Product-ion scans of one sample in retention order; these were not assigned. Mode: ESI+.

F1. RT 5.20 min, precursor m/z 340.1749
abundant [> 30 %]: 340.178
less abundant [10–30 %]: 337.171 / 337.672
low abundance [≤ 10 %]: 102.053 / 102.090 / 133.086 / 134.955 / 144.077 / 165.999 / 166.089 / 177.109 / 214.003 / 246.162 / 315.157

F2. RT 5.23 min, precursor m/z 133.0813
abundant [> 30 %]: 103.054 / 130.065
less abundant [10–30 %]: 101.997 / 102.049 / 105.045 / 119.034 / 119.047 / 128.048
low abundance [≤ 10 %]: 118.067 / 130.933

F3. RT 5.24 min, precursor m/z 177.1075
abundant [> 30 %]: 130.064
less abundant [10–30 %]: 103.053 / 131.068

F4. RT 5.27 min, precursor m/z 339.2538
abundant [> 30 %]: 100.111 / 112.086 / 114.090 / 128.106 / 142.086 / 156.101 / 213.159 / 225.171
less abundant [10–30 %]: 133.085 / 185.165 / 210.149 / 227.176 / 326.244
low abundance [≤ 10 %]: 283.717

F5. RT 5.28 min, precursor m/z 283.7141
abundant [> 30 %]: 166.086 / 192.094 / 220.088
less abundant [10–30 %]: 165.102 / 183.075 / 203.086 / 205.100 / 221.093 / 224.124 / 235.111 / 281.183 / 282.142
low abundance [≤ 10 %]: 137.023 / 138.090

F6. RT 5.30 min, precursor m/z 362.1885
abundant [> 30 %]: 362.191
low abundance [≤ 10 %]: 100.038 / 130.086 / 133.085 / 144.077 / 153.102 / 154.086 / 166.090 / 181.097 / 188.103 / 205.065 / 359.185 / 359.686 / 360.183

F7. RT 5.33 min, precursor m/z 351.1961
abundant [> 30 %]: 133.085 / 144.077 / 177.112
less abundant [10–30 %]: 100.111 / 102.067 / 114.091 / 116.067 / 155.097 / 166.091 / 188.106 / 221.134 / 303.082 / 351.194
low abundance [≤ 10 %]: 222.133

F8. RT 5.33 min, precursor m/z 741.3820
abundant [> 30 %]: 741.386
low abundance [≤ 10 %]: 116.071 / 129.100 / 133.085 / 177.115 / 213.132 / 252.094 / 258.135 / 329.150 / 330.107 / 366.206 / 437.141 / 577.208 / 739.336

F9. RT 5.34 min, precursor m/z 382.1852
abundant [> 30 %]: 99.043 / 111.043 / 122.064 / 133.085 / 144.078
less abundant [10–30 %]: 100.050 / 131.069 / 142.086 / 155.070 / 166.091 / 177.112 / 339.257 / 341.772 / 382.185

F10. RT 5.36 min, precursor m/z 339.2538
abundant [> 30 %]: 100.111 / 112.086 / 114.090 / 142.086
less abundant [10–30 %]: 128.106 / 156.101 / 185.165 / 213.160 / 225.171 / 227.176 / 326.244
low abundance [≤ 10 %]: 196.133 / 210.149 / 244.213

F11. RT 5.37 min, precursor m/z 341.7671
abundant [> 30 %]: 100.111 / 112.086 / 114.090 / 142.086
less abundant [10–30 %]: 128.106 / 156.101 / 185.165 / 213.160 / 225.171 / 227.176 / 326.244 / 340.260
low abundance [≤ 10 %]: 210.149 / 244.213

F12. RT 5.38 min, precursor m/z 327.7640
abundant [> 30 %]: 100.111 / 114.091 / 142.086 / 202.191 / 227.175 / 326.243
less abundant [10–30 %]: 150.129 / 157.137 / 185.165 / 196.133 / 210.149 / 213.159 / 220.167 / 283.717

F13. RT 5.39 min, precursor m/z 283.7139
abundant [> 30 %]: 220.088
less abundant [10–30 %]: 192.093 / 203.085 / 205.102 / 221.093 / 235.111
low abundance [≤ 10 %]: 129.102 / 191.086 / 193.099 / 202.079 / 202.144 / 204.095 / 231.081 / 281.184

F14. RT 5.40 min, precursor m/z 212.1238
abundant [> 30 %]: 98.058 / 103.053
less abundant [10–30 %]: 96.043 / 114.090 / 115.054 / 120.079 / 128.062 / 138.130 / 139.084 / 152.105 / 154.074 / 166.078 / 183.150 / 197.105

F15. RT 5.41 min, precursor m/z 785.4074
abundant [> 30 %]: 785.411
low abundance [≤ 10 %]: 131.067 / 132.062 / 178.117 / 238.071 / 264.093 / 284.093 / 348.158 / 420.218 / 455.125 / 515.564 / 520.768 / 580.140 / 659.693

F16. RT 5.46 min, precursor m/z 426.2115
abundant [> 30 %]: 426.215
low abundance [≤ 10 %]: 111.043 / 133.086 / 166.089 / 230.114 / 252.127 / 256.098 / 274.142 / 409.292 / 410.294 / 415.224 / 423.206 / 423.707 / 424.209

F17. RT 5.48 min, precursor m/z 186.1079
abundant [> 30 %]: 96.080 / 97.968 / 118.940 / 126.091 / 134.956 / 186.112
less abundant [10–30 %]: 100.932 / 102.978 / 105.072 / 116.068 / 126.967 / 140.052 / 153.080 / 156.945

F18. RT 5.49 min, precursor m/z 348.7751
abundant [> 30 %]: 100.111 / 112.086 / 114.090 / 128.106 / 142.086 / 156.101 / 213.160 / 244.213 / 340.259
less abundant [10–30 %]: 185.165 / 225.171 / 227.176 / 326.244 / 348.778

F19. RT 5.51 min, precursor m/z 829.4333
abundant [> 30 %]: 829.437
less abundant [10–30 %]: 388.280
low abundance [≤ 10 %]: 137.057 / 140.069 / 346.201 / 371.152 / 384.243 / 415.244 / 430.169 / 486.372 / 540.912 / 595.280 / 718.535 / 807.313

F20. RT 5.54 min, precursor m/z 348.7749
abundant [> 30 %]: 100.111 / 114.090 / 128.106 / 142.086 / 156.101 / 227.176 / 244.213 / 340.259
less abundant [10–30 %]: 112.086 / 185.165 / 199.180 / 213.160 / 326.244 / 348.778

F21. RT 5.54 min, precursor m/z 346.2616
abundant [> 30 %]: 100.111 / 114.090 / 128.106 / 142.086 / 156.101 / 227.176 / 340.259
less abundant [10–30 %]: 112.086 / 185.165 / 199.180 / 213.160 / 225.171 / 244.213 / 326.244

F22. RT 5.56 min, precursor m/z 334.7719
abundant [> 30 %]: 100.111
less abundant [10–30 %]: 114.090 / 120.080 / 128.107 / 142.086 / 156.101 / 202.191 / 210.149 / 227.175 / 234.183 / 290.725 / 326.244
low abundance [≤ 10 %]: 157.137 / 199.181

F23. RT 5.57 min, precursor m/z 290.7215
abundant [> 30 %]: 95.084 / 112.074 / 129.101 / 137.023 / 138.078 / 139.083 / 211.145 / 287.139 / 288.070
less abundant [10–30 %]: 102.090 / 122.060 / 140.105 / 144.046 / 288.143

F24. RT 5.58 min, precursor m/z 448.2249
abundant [> 30 %]: 133.085 / 177.112 / 346.266 / 348.779 / 349.280 / 448.228
less abundant [10–30 %]: 99.043 / 100.111 / 111.043 / 122.064 / 142.086 / 340.259 / 346.767 / 357.297

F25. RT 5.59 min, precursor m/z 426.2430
abundant [> 30 %]: 133.085 / 224.126
less abundant [10–30 %]: 144.076 / 166.090 / 177.112 / 188.103 / 225.129 / 417.242
low abundance [≤ 10 %]: 122.064 / 142.085 / 210.117 / 221.137 / 232.132 / 417.745

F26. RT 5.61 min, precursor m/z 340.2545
abundant [> 30 %]: 100.110 / 114.090 / 120.080 / 142.086
less abundant [10–30 %]: 105.070 / 110.070 / 112.086 / 128.107 / 129.100 / 134.956 / 150.058 / 162.090
low abundance [≤ 10 %]: 156.100 / 181.100

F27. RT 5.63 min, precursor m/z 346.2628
abundant [> 30 %]: 100.111 / 112.086 / 114.090 / 128.106 / 142.086 / 156.102 / 213.160 / 227.176 / 340.259
less abundant [10–30 %]: 185.165 / 210.149 / 239.187 / 258.229 / 326.244

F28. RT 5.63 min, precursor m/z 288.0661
abundant [> 30 %]: 95.084 / 103.053 / 121.076 / 128.105 / 129.101 / 138.076 / 165.102 / 187.121 / 211.144 / 228.116 / 288.070
less abundant [10–30 %]: 97.073 / 124.040 / 253.042

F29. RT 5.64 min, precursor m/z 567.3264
abundant [> 30 %]: 133.085 / 177.112
less abundant [10–30 %]: 155.070 / 195.122 / 283.175 / 287.149
low abundance [≤ 10 %]: 111.043 / 131.070 / 134.089 / 151.088 / 199.097 / 239.149 / 243.122 / 331.175

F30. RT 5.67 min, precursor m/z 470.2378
abundant [> 30 %]: 133.085 / 177.112 / 470.240
less abundant [10–30 %]: 99.043 / 111.043 / 122.064 / 129.053 / 144.077 / 155.070 / 166.092 / 219.123
low abundance [≤ 10 %]: 241.136 / 263.149 / 285.163

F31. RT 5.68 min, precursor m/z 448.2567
abundant [> 30 %]: 133.085 / 144.076 / 166.089 / 177.112 / 188.103
less abundant [10–30 %]: 102.067 / 124.080 / 134.088 / 142.086 / 155.099 / 210.117 / 221.139 / 346.263 / 439.254

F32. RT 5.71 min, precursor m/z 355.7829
abundant [> 30 %]: 100.111 / 114.090 / 128.106 / 142.086 / 156.101
less abundant [10–30 %]: 112.086 / 185.165 / 199.180 / 227.176 / 244.213 / 340.260 / 354.275 / 355.786
low abundance [≤ 10 %]: 213.160

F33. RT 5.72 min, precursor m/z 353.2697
abundant [> 30 %]: 100.111 / 114.090 / 128.106 / 142.086 / 156.102
less abundant [10–30 %]: 112.086 / 185.165 / 199.180 / 227.176 / 244.213 / 340.259
low abundance [≤ 10 %]: 101.114 / 213.160 / 241.191

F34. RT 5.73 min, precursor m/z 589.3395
abundant [> 30 %]: 133.085 / 177.112
less abundant [10–30 %]: 155.070 / 239.149 / 283.174
low abundance [≤ 10 %]: 111.043 / 131.069 / 195.123 / 199.096 / 221.139 / 243.122 / 287.149 / 327.203 / 371.227

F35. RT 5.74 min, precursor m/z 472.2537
abundant [> 30 %]: 472.257
low abundance [≤ 10 %]: 133.085 / 144.076 / 166.090 / 177.112 / 188.103 / 210.116 / 355.785 / 356.287 / 461.266 / 469.249 / 469.752 / 470.241 / 470.743

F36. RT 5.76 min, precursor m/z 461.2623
abundant [> 30 %]: 133.085 / 144.077 / 166.090 / 177.112 / 188.104
less abundant [10–30 %]: 155.098 / 210.116 / 221.139 / 232.129 / 369.953
low abundance [≤ 10 %]: 134.088 / 142.086 / 256.098 / 265.165

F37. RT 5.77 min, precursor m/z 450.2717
abundant [> 30 %]: 173.128 / 174.131 / 201.123 / 202.127 / 245.186 / 246.189
less abundant [10–30 %]: 133.085 / 247.192 / 314.208 / 315.210 / 446.305
low abundance [≤ 10 %]: 175.134 / 177.112 / 203.128

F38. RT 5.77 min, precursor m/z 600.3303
abundant [> 30 %]: 133.085 / 201.123 / 245.186 / 326.244 / 388.793 / 439.326 / 445.301 / 600.333
less abundant [10–30 %]: 142.088 / 177.111 / 276.710 / 314.209 / 552.415 / 596.310

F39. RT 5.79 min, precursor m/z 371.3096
abundant [> 30 %]: 129.101 / 143.117 / 147.112 / 171.113 / 185.165 / 213.160 / 260.196
less abundant [10–30 %]: 95.084 / 114.090 / 130.085 / 142.085 / 257.198 / 326.245 / 359.266

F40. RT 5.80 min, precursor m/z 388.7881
abundant [> 30 %]: 112.086 / 114.090 / 142.086 / 220.167 / 276.710 / 326.243 / 333.252
less abundant [10–30 %]: 185.165 / 196.133 / 213.160 / 225.171 / 227.175 / 255.170 / 340.259

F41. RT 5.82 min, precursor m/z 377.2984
abundant [> 30 %]: 142.086 / 202.191 / 220.168 / 276.710 / 277.211 / 326.244 / 333.252
less abundant [10–30 %]: 114.090 / 150.129 / 185.165 / 196.133 / 213.160 / 327.247 / 333.753

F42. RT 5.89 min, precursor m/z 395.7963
abundant [> 30 %]: 100.111 / 112.086 / 114.090 / 142.085 / 156.101 / 213.160 / 225.171 / 227.175 / 283.717 / 326.244 / 340.259
less abundant [10–30 %]: 128.106 / 185.165 / 220.168

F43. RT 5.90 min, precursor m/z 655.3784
abundant [> 30 %]: 133.085 / 177.112
low abundance [≤ 10 %]: 131.070 / 134.089 / 155.070 / 175.097 / 195.123 / 221.138 / 239.149 / 243.123 / 283.174 / 287.149 / 327.202 / 371.228

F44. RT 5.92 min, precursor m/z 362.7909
abundant [> 30 %]: 100.111 / 128.106 / 156.101
less abundant [10–30 %]: 114.090 / 142.085 / 199.181 / 227.177 / 244.213 / 354.275 / 362.794
low abundance [≤ 10 %]: 101.114 / 112.086 / 224.164 / 241.191

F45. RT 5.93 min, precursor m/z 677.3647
abundant [> 30 %]: 133.085 / 177.112 / 677.365
low abundance [≤ 10 %]: 111.043 / 131.070 / 134.089 / 175.096 / 195.123 / 199.097 / 221.138 / 239.149 / 283.175 / 287.150 / 327.203

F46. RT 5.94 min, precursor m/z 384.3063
abundant [> 30 %]: 100.111 / 202.191 / 220.168 / 227.175 / 283.717 / 284.219 / 326.244 / 340.260
less abundant [10–30 %]: 114.091 / 142.086 / 196.133 / 210.149 / 213.159 / 340.761

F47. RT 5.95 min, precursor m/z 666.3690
abundant [> 30 %]: 133.086 / 177.112 / 666.368
less abundant [10–30 %]: 166.091 / 221.139 / 261.130 / 283.173 / 287.147 / 305.156 / 349.182 / 393.214 / 437.237 / 525.289 / 547.920

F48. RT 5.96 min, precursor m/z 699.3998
abundant [> 30 %]: 133.085 / 177.112
low abundance [≤ 10 %]: 95.048 / 131.070 / 134.088 / 155.070 / 175.097 / 199.096 / 221.138 / 239.149 / 243.123 / 283.175 / 287.149 / 696.368

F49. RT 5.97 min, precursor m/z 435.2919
abundant [> 30 %]: 129.100 / 133.086 / 142.086 / 149.024 / 185.165 / 213.161 / 225.171 / 227.176 / 326.244 / 340.260 / 376.276 / 396.299 / 398.314
less abundant [10–30 %]: 284.219

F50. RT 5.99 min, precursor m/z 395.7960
abundant [> 30 %]: 114.090 / 142.086 / 213.160 / 326.244
less abundant [10–30 %]: 100.111 / 112.086 / 185.165 / 227.176 / 244.213 / 255.170 / 283.718 / 327.247 / 340.260 / 357.297

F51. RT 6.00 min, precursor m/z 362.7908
abundant [> 30 %]: 100.111 / 128.106 / 156.101
less abundant [10–30 %]: 114.090 / 142.086 / 185.165 / 199.180 / 227.175 / 258.229 / 340.259 / 354.275 / 362.794
low abundance [≤ 10 %]: 101.114 / 141.113

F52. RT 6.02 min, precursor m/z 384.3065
abundant [> 30 %]: 100.111 / 202.191 / 227.176 / 283.718 / 284.219 / 326.244 / 340.259
less abundant [10–30 %]: 114.090 / 142.086 / 185.165 / 210.149 / 213.160 / 327.247 / 340.761

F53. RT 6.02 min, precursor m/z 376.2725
abundant [> 30 %]: 376.277
less abundant [10–30 %]: 129.102 / 370.272 / 372.272 / 374.290
low abundance [≤ 10 %]: 95.085 / 104.051 / 167.008 / 226.216 / 257.197 / 276.709 / 368.284 / 370.943 / 371.272

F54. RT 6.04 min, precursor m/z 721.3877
abundant [> 30 %]: 133.085 / 177.112 / 721.392
less abundant [10–30 %]: 221.139
low abundance [≤ 10 %]: 131.070 / 134.089 / 155.070 / 175.096 / 178.115 / 195.122 / 239.150 / 283.175 / 327.202 / 371.228

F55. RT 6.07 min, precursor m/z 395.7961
abundant [> 30 %]: 112.086 / 114.090 / 142.086 / 276.710 / 326.244 / 340.260
less abundant [10–30 %]: 100.111 / 185.165 / 196.133 / 213.160 / 220.168 / 227.175 / 239.187 / 255.170

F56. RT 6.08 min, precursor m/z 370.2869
abundant [> 30 %]: 370.290
less abundant [10–30 %]: 129.101 / 364.287
low abundance [≤ 10 %]: 97.100 / 257.197 / 289.217 / 294.278 / 294.892 / 295.227 / 312.289 / 358.945 / 364.954 / 365.286 / 368.268

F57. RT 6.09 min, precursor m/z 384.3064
abundant [> 30 %]: 100.111 / 142.086 / 196.133 / 216.207 / 220.168 / 276.710 / 277.211 / 326.244 / 340.260
less abundant [10–30 %]: 114.090 / 213.160 / 227.175 / 283.717 / 340.761

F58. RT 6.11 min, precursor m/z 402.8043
abundant [> 30 %]: 100.111 / 142.086 / 156.101 / 227.175 / 340.260
less abundant [10–30 %]: 112.086 / 114.090 / 128.106 / 185.165 / 210.149 / 213.160 / 225.171 / 290.726 / 347.267

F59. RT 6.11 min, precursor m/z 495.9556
abundant [> 30 %]: 133.085 / 177.113 / 491.837 / 492.338
less abundant [10–30 %]: 185.129 / 221.139 / 239.149 / 492.840 / 495.960
low abundance [≤ 10 %]: 195.123 / 283.176 / 327.201 / 415.254 / 493.340

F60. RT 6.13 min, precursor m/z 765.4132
abundant [> 30 %]: 133.085 / 177.112 / 765.416
less abundant [10–30 %]: 221.138
low abundance [≤ 10 %]: 131.070 / 134.089 / 155.069 / 175.096 / 239.149 / 265.164 / 283.175 / 327.202 / 371.228 / 375.201

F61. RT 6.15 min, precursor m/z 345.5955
abundant [> 30 %]: 100.111 / 129.102 / 155.070 / 210.185 / 270.113 / 294.124
less abundant [10–30 %]: 100.038 / 131.115 / 227.175 / 228.069 / 294.893 / 295.126 / 326.241 / 328.195

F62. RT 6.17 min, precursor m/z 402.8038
abundant [> 30 %]: 100.111 / 114.090 / 128.106 / 142.086 / 156.101 / 185.165 / 213.160 / 326.244 / 340.259
less abundant [10–30 %]: 112.086 / 227.176 / 290.725 / 347.268 / 354.275

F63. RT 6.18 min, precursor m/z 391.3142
abundant [> 30 %]: 100.111 / 202.191 / 227.175 / 234.183 / 290.725 / 340.260 / 347.268
less abundant [10–30 %]: 142.085 / 156.101 / 210.148 / 291.227 / 326.244 / 347.769 / 354.275

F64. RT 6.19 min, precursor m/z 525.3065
abundant [> 30 %]: 133.085 / 177.112 / 402.807 / 405.321
less abundant [10–30 %]: 221.138 / 326.243 / 403.309 / 405.822 / 434.833 / 525.309
low abundance [≤ 10 %]: 340.259 / 347.268 / 415.253 / 435.334

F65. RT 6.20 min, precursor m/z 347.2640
abundant [> 30 %]: 132.101 / 192.102 / 220.097 / 270.114
less abundant [10–30 %]: 129.102 / 202.086
low abundance [≤ 10 %]: 100.111 / 120.080 / 131.118 / 174.091 / 185.165 / 193.104 / 227.177 / 271.117

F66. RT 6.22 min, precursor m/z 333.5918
abundant [> 30 %]: 120.080 / 129.101 / 147.113 / 171.149 / 185.165 / 199.145 / 213.162 / 235.108 / 260.196 / 290.225 / 327.920 / 328.253
less abundant [10–30 %]: 104.052 / 188.111

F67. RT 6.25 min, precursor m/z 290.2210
abundant [> 30 %]: 129.101 / 266.203
less abundant [10–30 %]: 95.084 / 109.100 / 147.113 / 257.197 / 275.208 / 276.210 / 284.221 / 290.225
low abundance [≤ 10 %]: 101.106 / 130.086 / 130.105 / 270.206

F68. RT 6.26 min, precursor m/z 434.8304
abundant [> 30 %]: 434.834
less abundant [10–30 %]: 102.067 / 124.080 / 129.101 / 133.085 / 142.086 / 177.112 / 202.192 / 220.168 / 276.710 / 326.244 / 333.252 / 389.793 / 425.829

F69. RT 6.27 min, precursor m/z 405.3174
abundant [> 30 %]: 100.111 / 114.090 / 142.086 / 156.101 / 227.176 / 326.244 / 340.259
less abundant [10–30 %]: 112.086 / 128.106 / 185.165 / 199.180 / 213.160 / 283.717 / 354.275

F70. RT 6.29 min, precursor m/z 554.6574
abundant [> 30 %]: 133.086 / 177.112
less abundant [10–30 %]: 221.138 / 427.827 / 428.329 / 554.658
low abundance [≤ 10 %]: 131.071 / 175.097 / 239.149 / 283.174 / 327.201 / 371.230 / 415.252 / 459.280

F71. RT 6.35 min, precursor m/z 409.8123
abundant [> 30 %]: 100.111 / 128.106 / 142.086 / 156.101 / 340.260
less abundant [10–30 %]: 114.090 / 185.165 / 213.160 / 227.176 / 269.186 / 326.243 / 354.276 / 371.313
low abundance [≤ 10 %]: 244.213

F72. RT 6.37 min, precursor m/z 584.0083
abundant [> 30 %]: 133.085 / 177.112
less abundant [10–30 %]: 131.069 / 221.139 / 327.202
low abundance [≤ 10 %]: 113.059 / 134.089 / 175.096 / 195.123 / 239.148 / 283.175 / 371.228 / 415.253 / 584.015

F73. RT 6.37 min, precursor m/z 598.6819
abundant [> 30 %]: 133.085 / 177.112
less abundant [10–30 %]: 221.139 / 371.227 / 598.687
low abundance [≤ 10 %]: 131.070 / 155.069 / 155.099 / 175.096 / 239.149 / 265.164 / 283.175 / 327.201 / 459.278

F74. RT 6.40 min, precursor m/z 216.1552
abundant [> 30 %]: 132.101 / 156.138
less abundant [10–30 %]: 129.102 / 202.032
low abundance [≤ 10 %]: 95.086 / 101.106 / 130.085 / 130.105 / 133.104 / 147.113 / 157.140 / 184.133 / 216.159

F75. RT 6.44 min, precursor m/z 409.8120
abundant [> 30 %]: 100.111 / 114.090 / 128.106 / 142.086 / 156.101 / 213.160 / 326.244 / 340.260 / 354.276
less abundant [10–30 %]: 112.086 / 185.165 / 199.180 / 227.176 / 290.726

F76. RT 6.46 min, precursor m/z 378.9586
abundant [> 30 %]: 378.962
less abundant [10–30 %]: 129.101 / 371.291 / 371.792 / 372.959 / 373.292
low abundance [≤ 10 %]: 95.084 / 257.198 / 294.893 / 295.227 / 296.882 / 362.287 / 372.294 / 376.779

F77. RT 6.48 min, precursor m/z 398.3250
abundant [> 30 %]: 100.111 / 216.207 / 227.176 / 234.183 / 290.725 / 340.260 / 354.275
less abundant [10–30 %]: 142.086 / 156.101 / 210.149 / 291.227 / 326.245 / 354.775
low abundance [≤ 10 %]: 114.091

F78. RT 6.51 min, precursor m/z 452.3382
abundant [> 30 %]: 114.090 / 142.086 / 213.160 / 326.244 / 340.260 / 396.802
less abundant [10–30 %]: 100.111 / 112.086 / 185.165 / 225.171 / 227.176 / 255.171 / 276.710 / 333.252

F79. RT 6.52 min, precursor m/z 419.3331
abundant [> 30 %]: 100.111 / 128.106 / 156.101 / 340.259
less abundant [10–30 %]: 185.165 / 213.160 / 354.275 / 371.313 / 419.336
low abundance [≤ 10 %]: 101.114 / 142.085 / 199.180 / 227.176 / 341.263

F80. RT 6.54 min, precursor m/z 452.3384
abundant [> 30 %]: 114.090 / 142.086 / 213.159 / 326.244 / 327.246 / 340.260
less abundant [10–30 %]: 100.111 / 147.112 / 185.165 / 227.175 / 238.142 / 276.710 / 396.801 / 448.284

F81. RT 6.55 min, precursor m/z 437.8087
abundant [> 30 %]: 129.101 / 163.087 / 276.710 / 320.125 / 326.245 / 333.252 / 340.259 / 396.801 / 435.841 / 437.811
less abundant [10–30 %]: 142.086 / 189.066 / 220.168 / 275.208

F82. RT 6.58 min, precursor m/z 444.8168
abundant [> 30 %]: 326.244
less abundant [10–30 %]: 129.101 / 170.154 / 185.165 / 213.160 / 235.180 / 327.246 / 340.259 / 441.841 / 442.343
low abundance [≤ 10 %]: 100.111 / 142.086 / 147.112 / 283.718

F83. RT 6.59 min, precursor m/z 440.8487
abundant [> 30 %]: 100.111 / 129.101 / 220.168 / 276.709 / 326.243 / 333.252 / 340.260 / 396.802 / 436.844 / 437.346
less abundant [10–30 %]: 142.085 / 227.175 / 283.717 / 397.303

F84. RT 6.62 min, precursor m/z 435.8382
abundant [> 30 %]: 435.841
less abundant [10–30 %]: 129.102 / 426.836
low abundance [≤ 10 %]: 130.086 / 147.112 / 257.197 / 266.202 / 275.208 / 312.289 / 322.744 / 385.291 / 403.303 / 427.337 / 427.838

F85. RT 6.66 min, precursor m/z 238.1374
abundant [> 30 %]: 104.050 / 129.101 / 183.989 / 211.984 / 227.008
less abundant [10–30 %]: 95.084 / 105.070 / 106.035 / 114.093 / 119.048 / 121.028 / 155.993 / 162.973 / 219.005

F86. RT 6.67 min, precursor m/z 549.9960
abundant [> 30 %]: 428.833 / 429.335
less abundant [10–30 %]: 124.079 / 133.085 / 146.093 / 155.099 / 177.112 / 221.139 / 429.836 / 435.843
low abundance [≤ 10 %]: 102.066 / 199.124 / 243.151 / 419.834

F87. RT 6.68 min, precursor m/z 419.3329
abundant [> 30 %]: 100.111 / 114.090 / 128.106 / 142.086 / 156.101 / 185.165 / 213.160 / 326.244 / 340.259 / 416.335
less abundant [10–30 %]: 147.112 / 242.211 / 416.317 / 419.336

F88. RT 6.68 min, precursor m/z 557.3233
abundant [> 30 %]: 133.085 / 428.834 / 429.334 / 429.838 / 435.841 / 436.344
less abundant [10–30 %]: 124.080 / 155.099 / 177.112 / 199.126 / 554.933
low abundance [≤ 10 %]: 188.106 / 436.842 / 555.433

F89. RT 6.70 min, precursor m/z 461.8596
abundant [> 30 %]: 100.111 / 114.090 / 142.086 / 213.159 / 326.244 / 340.260 / 403.810
less abundant [10–30 %]: 112.086 / 156.102 / 185.165 / 227.175 / 283.718 / 327.247 / 354.275

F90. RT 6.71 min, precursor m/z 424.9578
abundant [> 30 %]: 410.297 / 424.961
less abundant [10–30 %]: 404.294 / 410.966
low abundance [≤ 10 %]: 100.111 / 129.101 / 275.207 / 312.290 / 334.899 / 404.961 / 411.301 / 419.828

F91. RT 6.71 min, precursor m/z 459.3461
abundant [> 30 %]: 100.111 / 114.090 / 142.086 / 185.165 / 213.159 / 326.244 / 340.260
less abundant [10–30 %]: 112.086 / 133.085 / 156.101 / 227.176 / 283.717 / 354.275 / 403.809

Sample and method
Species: Photorhabdus or Xenorhabdus
Mass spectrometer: impact
Preparation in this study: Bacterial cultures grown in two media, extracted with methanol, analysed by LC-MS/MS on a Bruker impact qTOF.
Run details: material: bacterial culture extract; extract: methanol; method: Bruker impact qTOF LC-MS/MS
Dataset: PhotoXeno Thai screen
Repository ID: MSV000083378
